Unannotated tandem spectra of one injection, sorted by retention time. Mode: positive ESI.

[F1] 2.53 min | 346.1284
114.0915  1069
228.0652  567
274.0708  9999
275.0740  767
346.1283  2639

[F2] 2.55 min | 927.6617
147.0444  64
242.1956  51
662.8011  53
927.6608  9999

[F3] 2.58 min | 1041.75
1040.7457  8339
1041.7482  9999

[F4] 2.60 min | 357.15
284.0915  9999
285.0947  3054
357.1523  1068

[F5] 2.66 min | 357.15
284.0915  9999
285.0948  2846
338.1384  483
357.1523  1749

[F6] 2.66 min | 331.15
242.0444  1200
257.0680  3142
258.0714  1329
272.0915  9999
273.0948  5253

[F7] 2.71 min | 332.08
158.0603  307
159.0675  791
174.0548  1354
187.0623  504
202.0497  582
204.0658  337
215.0572  1127
230.0444  1485
242.0441  509
246.0766  287
258.0393  1159
273.0629  6865
273.0916  329
274.0659  494
300.0866  472
332.0760  9999

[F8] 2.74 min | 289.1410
64.8980  2411
108.1032  407
153.0181  2368
163.0388  2055
211.0645  498
229.0730  3039
230.0799  610
247.0846  594
265.8946  402
269.8087  395
289.1403  9999

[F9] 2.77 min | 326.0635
55.9046  663
64.0117  9999
114.0914  2546
181.0495  711
238.0475  4853
238.1217  2602
252.0263  9599
254.0803  4160
258.0874  3669
264.1012  1437
282.1116  9013
326.0645  5781

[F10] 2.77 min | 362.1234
114.0915  471
272.0549  1304
274.0703  9999
275.0741  669
302.0649  579
314.1010  421
330.0957  1260

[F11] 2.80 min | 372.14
114.0916  2313
217.0853  1127
255.0877  3994
257.1171  402
269.1165  782
282.0746  1959
284.0909  9999
285.0939  1069
285.1473  1195
287.0785  773
294.9536  2381
340.1179  1836
355.1903  2234

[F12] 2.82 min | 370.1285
114.0913  1416
252.0648  512
256.0960  1843
282.0403  992
282.0755  5141
284.0905  2839
293.1035  1701
297.0625  1391
308.1271  5141
309.1329  404
312.0859  9999
313.0896  523
324.1223  3615
352.1173  4609
370.1276  8485

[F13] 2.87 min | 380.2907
60.0562  1888
69.0704  869
72.0561  5956
79.0545  1020
81.0703  1482
91.0544  622
93.0702  5092
94.0653  551
95.0860  1116
97.0651  855
105.0702  915
107.0857  5605
109.1014  1665
114.0913  461
133.1010  1345
135.1167  895
150.1274  1333
192.1492  636
210.1597  2636
228.1703  9999
229.1736  469
380.2898  3567

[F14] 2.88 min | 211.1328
79.0547  2104
81.0704  2534
83.0495  3689
91.0546  2900
93.0704  3576
95.0495  4631
97.0649  4614
105.0702  2424
107.0494  2780
107.0855  3491
111.0807  9999
117.0701  2071
131.0855  2093
133.0647  4851
133.1010  4936
135.0804  2944
147.1166  2990
151.1116  5463
157.1011  1935
175.1115  5888
188.9258  1553
205.9276  1662

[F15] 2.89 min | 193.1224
79.0547  1947
83.0496  1871
91.0546  2292
93.0701  4555
95.0495  5717
97.0650  4543
105.0701  2561
107.0494  1846
107.0856  1588
107.9601  1849
109.0649  1667
111.0805  9999
117.0699  2259
131.0855  1523
133.0646  2551
133.1011  6298
135.0441  1625
135.0804  2766
151.1116  4934
157.1010  1578
175.1112  3696
193.1219  1963

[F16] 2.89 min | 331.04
244.0598  790
271.0235  1531
272.0549  4262
273.0582  1020
287.0788  462
299.0182  9999
300.0227  1092
315.0136  888
315.0717  613
316.0208  5507
317.0241  434
331.0444  5527

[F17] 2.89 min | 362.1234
244.0597  1022
272.0548  6332
273.0579  467
287.0782  1567
315.0729  2383
330.0966  9999
331.1001  991

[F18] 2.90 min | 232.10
145.0646  2060
146.0725  1187
158.0597  464
159.0677  2147
171.0677  451
172.0755  539
173.0832  777
174.0912  4855
175.0943  414
176.1069  717
187.0629  1041
189.0785  1916
190.0852  735
201.0783  9589
202.0861  9999
203.0895  608
204.1017  4677
217.0730  4353
226.9540  539
232.0964  6484

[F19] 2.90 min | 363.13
244.0604  1288
272.0549  7602
273.0583  2013
287.0784  1521
288.0820  591
315.0734  2455
316.0768  917
330.0968  9999
331.1000  4406

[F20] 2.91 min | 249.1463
105.0699  495
170.9144  1166
174.0911  546
188.9249  1808
191.1059  504
201.0782  3669
202.0864  3083
203.9383  481
204.1017  2203
208.9433  496
217.0735  648
226.9543  578
232.0966  9999
249.1468  2868

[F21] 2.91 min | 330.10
244.0600  1631
256.0603  498
272.0551  9999
273.0588  737
287.0784  1211
299.0181  2251
315.0148  507
315.0728  1305
316.0211  1079
330.0970  4209

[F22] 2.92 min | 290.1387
164.0708  485
206.0809  835
218.0811  6171
272.1278  9999
273.1313  947
290.1384  3369

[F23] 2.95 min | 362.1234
140.0816  459
244.0606  427
272.0546  5991
287.0780  1598
315.0743  1350
330.0966  9999
331.1003  512

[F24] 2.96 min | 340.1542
114.0911  1084
199.0755  536
203.0700  495
221.0800  1049
282.1114  1996
292.0966  2654
307.1197  565
322.1432  9999
323.1454  863

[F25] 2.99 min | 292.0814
188.0706  1338
201.0417  2440
216.0654  9999
217.0685  813
232.0608  1153
246.0392  692
260.0551  2678

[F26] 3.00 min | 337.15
114.0915  1179
262.1069  9999
263.1103  2802
337.1478  535

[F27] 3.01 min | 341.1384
114.0914  994
137.0596  9999
175.0753  2085
187.0751  3237
189.0908  2140
211.0753  1776
217.0859  1263
231.0806  1351
239.0696  2595
240.0772  972
248.0827  1042
256.0719  1229
263.1064  3491
270.0883  2976
271.0961  4082
276.0776  1777
279.1018  1233
283.0954  1448
291.1011  6830
292.1036  1449
308.1028  1074
323.1256  1106

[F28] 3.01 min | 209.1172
55.0185  1256
55.0549  2452
67.0548  3073
69.0705  1888
79.0547  4599
81.0704  4079
83.0860  1911
93.0702  8149
95.0495  1543
95.0859  9999
107.0496  2077
107.0857  6513
117.0699  2250
119.0855  1360
121.0650  1511
121.1012  2168
135.1167  6957
145.1010  5185
163.1116  3838
185.9276  2636
186.9265  1898
203.9380  6020

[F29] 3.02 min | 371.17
298.1070  9999
299.1103  3039
338.1382  897
371.1677  1549

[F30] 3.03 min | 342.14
137.0597  9999
138.0631  1844
175.0752  2141
187.0753  2920
189.0909  2162
211.0753  1608
217.0859  1384
231.0802  1450
239.0708  2351
240.0757  1495
256.0725  1277
263.1060  3095
264.1082  1196
270.0886  2295
271.0951  4084
272.0988  1324
276.0776  1369
283.0959  1380
291.1008  5717
292.0995  5429
308.1036  1014
310.1056  1576

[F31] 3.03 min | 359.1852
109.1015  659
221.0801  544
243.1018  525
255.1016  1020
271.1325  2049
341.1744  9999
342.1778  1200

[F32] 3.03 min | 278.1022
61.0111  643
147.0440  534
149.0231  1052
201.0779  814
202.0861  566
204.1024  627
232.0967  9999
233.1003  840
260.0918  1278

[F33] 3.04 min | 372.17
298.1073  2407
299.1105  9999
300.1129  2646
339.1421  989
372.1709  1496

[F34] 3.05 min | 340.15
114.0913  414
137.0595  624
268.0966  6835
269.1000  541
291.1013  456
292.0963  407
322.1433  1789
340.1540  9999

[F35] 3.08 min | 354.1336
256.0964  1140
281.0676  1498
282.0754  9999
283.0789  918
296.0911  9647
297.0943  953
336.1230  663
354.1331  3718

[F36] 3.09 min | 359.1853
109.1013  402
213.0908  457
221.0799  689
243.1019  770
255.1012  1148
271.1325  2020
323.1646  674
341.1744  9999
342.1775  1229

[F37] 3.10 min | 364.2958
60.0563  9999
69.0704  618
72.0562  864
79.0546  691
81.0703  1869
93.0702  5400
95.0859  983
97.0649  597
107.0857  3691
109.1012  800
135.1167  2416
194.1650  4060
212.1759  1855
346.2838  866
364.2957  1398

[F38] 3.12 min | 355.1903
69.0341  1234
81.0703  1588
95.0859  1119
107.0857  1205
109.1013  2617
143.0853  1024
171.0803  1332
187.0753  1211
199.0751  2422
205.0501  926
205.0857  2863
215.0701  2944
217.0858  3767
219.0652  1147
229.0857  866
233.0805  9999
234.0840  2118
257.1185  870
283.0791  1474
297.0944  1501
337.1794  3615
338.1823  1798

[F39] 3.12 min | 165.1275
67.0549  1052
79.0547  881
81.0703  3278
84.9599  928
91.0546  1510
93.0702  1793
95.0858  1142
97.0650  571
105.0701  3161
107.0857  1560
109.0650  919
115.9642  3139
116.9718  651
119.0856  2824
120.0811  627
121.1012  3999
123.0806  903
123.1169  619
142.9669  2423
147.1167  8027
148.1201  600
165.1273  9999

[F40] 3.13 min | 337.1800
81.0703  675
93.0702  757
95.0859  831
105.0702  902
107.0857  1412
109.1013  699
119.0856  777
121.1014  726
133.1010  1025
143.0854  1173
145.1013  729
161.1322  655
171.0804  1435
195.0799  644
199.0753  5829
203.0700  938
209.0953  711
215.0703  846
217.0857  9999
218.0891  737
251.1427  936
337.1787  3374

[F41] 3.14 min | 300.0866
270.0393  9999
271.0427  818
285.0628  7465
286.0665  692
300.0863  5131

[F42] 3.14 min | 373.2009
109.1012  2120
114.0916  1268
159.0806  1013
171.0805  1114
199.0748  1669
203.0704  1920
213.0913  1038
215.0707  1234
217.0853  3220
225.1271  1050
233.0810  2871
257.1175  1730
267.1380  1686
269.1145  1822
285.1483  3942
293.1902  1133
294.9550  3388
313.1226  957
337.1794  9999
355.1901  9833
356.1926  1167
373.1997  4877

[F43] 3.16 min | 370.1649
294.1114  956
298.1077  556
310.1432  764
338.1382  9999
339.1410  1071
370.1646  4145

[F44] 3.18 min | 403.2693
55.0548  2315
57.0341  2646
67.0549  7768
69.0703  2920
79.0546  3308
81.0704  9384
91.0546  2296
93.0702  4831
95.0858  9999
97.1014  2524
107.0856  5317
109.1013  8134
119.0856  3117
121.1013  7006
123.1168  2619
131.0851  2459
133.1011  3630
135.1166  2348
145.1012  2248
147.1167  2413
275.2002  2597
293.2105  5141

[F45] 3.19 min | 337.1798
67.0548  909
81.0704  770
93.0703  796
95.0859  1196
105.0702  1098
107.0859  1518
109.1012  1247
121.1013  1004
133.1012  1384
143.0854  1427
171.0802  1543
195.0800  915
199.0752  6742
203.0696  1304
209.0963  908
217.0857  9999
218.0897  905
229.0859  873
251.1430  835
262.1068  1484
263.1094  1163
337.1786  2134

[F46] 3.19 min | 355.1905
81.0704  1907
107.0858  2822
109.1014  3000
171.0804  1864
177.0545  2270
185.0961  2074
199.0753  5248
203.0699  1583
205.0494  4931
215.0701  1638
217.0858  9999
218.0894  2212
219.0651  7304
229.0858  2998
233.0802  1784
269.1525  1539
281.1168  5219
282.1205  1488
299.1271  1964
337.1795  5141
338.1824  2329
355.1900  1952

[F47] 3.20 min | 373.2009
67.0548  1599
69.0704  1455
79.0548  1471
81.0704  9999
95.0858  1438
109.1014  5766
201.0910  3798
203.0701  3112
215.0704  1640
217.0857  2666
227.0706  1507
229.0862  1521
231.1015  1319
267.1371  1373
269.1173  2463
281.1176  1323
285.1476  2115
287.1282  1337
294.9538  1730
337.1793  5458
355.1900  5439
373.2007  6498

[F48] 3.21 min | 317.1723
58.9141  417
67.9222  509
121.0284  492
123.8450  475
179.0336  567
250.9326  552
286.0711  3320
287.0757  900
317.1725  9999

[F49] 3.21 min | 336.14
107.0857  439
199.0753  702
203.0700  439
217.0862  920
262.1073  9999
263.1105  919

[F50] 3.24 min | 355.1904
107.0858  2998
109.1014  2113
125.0961  1954
171.0805  2005
185.0963  1913
199.0751  2201
201.0907  1907
203.0704  2081
213.0910  2009
215.0703  2490
217.0858  5834
219.0655  2536
227.1068  2027
229.0858  5781
257.0805  2146
269.1536  3457
281.1169  9999
282.1203  3144
299.1275  4289
337.1795  5117
338.1819  2580
355.1904  2678

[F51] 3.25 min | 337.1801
81.0704  3542
93.0702  2466
95.0858  2414
105.0703  2276
107.0856  4257
109.1015  3137
119.0858  3452
121.1012  3005
133.1012  2917
135.0805  2588
143.0852  1745
175.0396  2192
177.0541  2206
199.0752  4575
203.0697  3283
217.0857  6513
229.0856  1935
237.1276  1789
243.1008  2156
281.1164  1997
319.1691  2055
337.1792  9999

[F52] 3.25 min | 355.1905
107.0857  2534
125.0961  2186
165.0551  1601
185.0961  1658
203.0697  2210
213.0909  2231
215.0700  2062
217.0856  4873
219.0652  2250
219.1003  1698
227.1063  2336
229.0856  6493
243.1009  1683
245.0805  2159
257.0809  2361
269.1173  1858
269.1533  3967
271.1330  1708
281.1169  9999
299.1271  4384
337.1792  6528
355.1901  2893

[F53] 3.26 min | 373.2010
67.0549  1503
69.0705  1413
81.0704  9999
95.0860  1752
107.0858  1371
109.1014  6757
199.0751  1449
201.0908  3425
203.0702  4411
215.0704  1316
217.0856  4321
227.0704  1688
229.0859  2030
231.1010  1351
257.1167  1431
269.1171  2810
281.1169  1725
285.1477  2895
287.1279  1338
337.1795  5092
355.1901  6469
373.2005  6694

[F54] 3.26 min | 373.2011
64.0929  1766
67.0548  1975
79.0547  1444
81.0704  9999
95.0859  1905
109.1014  6288
199.0756  1617
201.0909  3484
203.0701  3237
215.0700  1276
217.0857  3496
229.0863  1385
257.1174  1337
269.1167  2468
281.1159  1483
285.1479  2066
287.1266  1525
337.1794  3371
338.1825  1521
355.1900  5273
356.1937  2614
373.2001  4907

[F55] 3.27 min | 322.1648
201.0774  456
232.0965  9999
233.1004  605
271.1202  556
286.1427  3755
303.1416  438
304.1538  5991
305.1547  419

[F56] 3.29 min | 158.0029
55.9351  2519
72.9376  466
78.9974  1855
90.9480  656
97.0079  3081
106.9921  9716
107.9506  486
115.9642  1064
117.9595  584
125.0025  9999
128.9507  2910
135.9452  1434
146.9612  845
153.9556  433

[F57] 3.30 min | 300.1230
239.0936  1501
254.0809  650
256.0961  1638
267.0883  1293
268.0959  795
270.0756  9999
271.0789  982
284.0910  1246
285.0989  7773
286.1022  736
300.1224  6713

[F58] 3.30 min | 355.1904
81.0703  2268
95.0858  2049
107.0857  3484
109.1014  2477
177.0545  2430
199.0751  2423
203.0701  2448
215.0699  2654
217.0857  5932
219.0651  4108
227.1066  2035
229.0856  5761
245.0805  1961
257.0806  2197
269.1169  2641
269.1534  3625
281.1169  9999
282.1204  2768
299.1276  4074
337.1793  6938
338.1814  2257
355.1899  2680

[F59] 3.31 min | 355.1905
81.0703  1816
107.0858  2328
109.1014  2240
177.0547  2009
199.0751  2383
201.0906  1957
203.0699  2401
213.0905  1784
215.0705  1937
217.0855  6074
219.0651  4294
227.1063  2522
229.0858  5834
243.1015  1988
245.0804  1929
257.0807  2023
269.1171  2040
269.1534  3962
281.1170  9999
299.1272  4689
337.1792  7817
355.1895  3200

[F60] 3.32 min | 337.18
67.0547  1377
81.0703  2937
93.0701  2038
95.0858  3029
105.0700  2419
107.0859  2519
109.1017  2317
119.0857  3193
121.1013  1750
133.1011  2712
143.0852  1546
171.0800  1855
175.0390  1456
199.0755  4580
203.0703  3684
215.0706  1567
217.0857  5302
237.1268  1864
243.1012  2304
269.1166  1755
281.1171  2226
337.1792  9999

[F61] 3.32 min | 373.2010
67.0548  2010
81.0704  8525
95.0860  1971
107.0858  1893
109.1014  6435
171.0804  1797
181.0497  2107
199.0749  3459
201.0909  3293
203.0701  4909
215.0702  1869
217.0860  7821
225.1272  2304
229.0862  1894
257.1178  1990
269.1170  2868
281.1164  2705
285.1479  2820
294.9557  3396
337.1794  5620
355.1900  9999
373.2000  8515

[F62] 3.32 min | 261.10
216.0652  1386
227.0574  9999
228.0609  3414
244.0601  453
245.0680  6489
246.0713  2327

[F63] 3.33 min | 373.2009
67.0548  1289
69.0705  1334
81.0703  9999
95.0857  3091
107.0854  2071
109.1014  7519
191.0698  1334
199.0749  3276
201.0908  3635
203.0703  3994
217.0861  8232
218.0892  2405
229.0856  2398
267.1386  2023
269.1180  3928
281.1168  2551
285.1467  2724
337.1795  6923
338.1814  2170
355.1899  7182
356.1943  2944
373.2002  6679

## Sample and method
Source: Euphorbiaceae
Mass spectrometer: Q-Exactive Plus
Study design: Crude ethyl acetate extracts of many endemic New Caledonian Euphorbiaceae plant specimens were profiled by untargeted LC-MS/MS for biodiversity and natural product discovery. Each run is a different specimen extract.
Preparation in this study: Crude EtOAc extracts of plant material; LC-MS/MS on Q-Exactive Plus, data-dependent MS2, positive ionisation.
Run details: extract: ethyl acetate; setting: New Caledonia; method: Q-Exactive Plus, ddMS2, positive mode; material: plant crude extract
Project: New Caledonian Euphorbiaceae part2
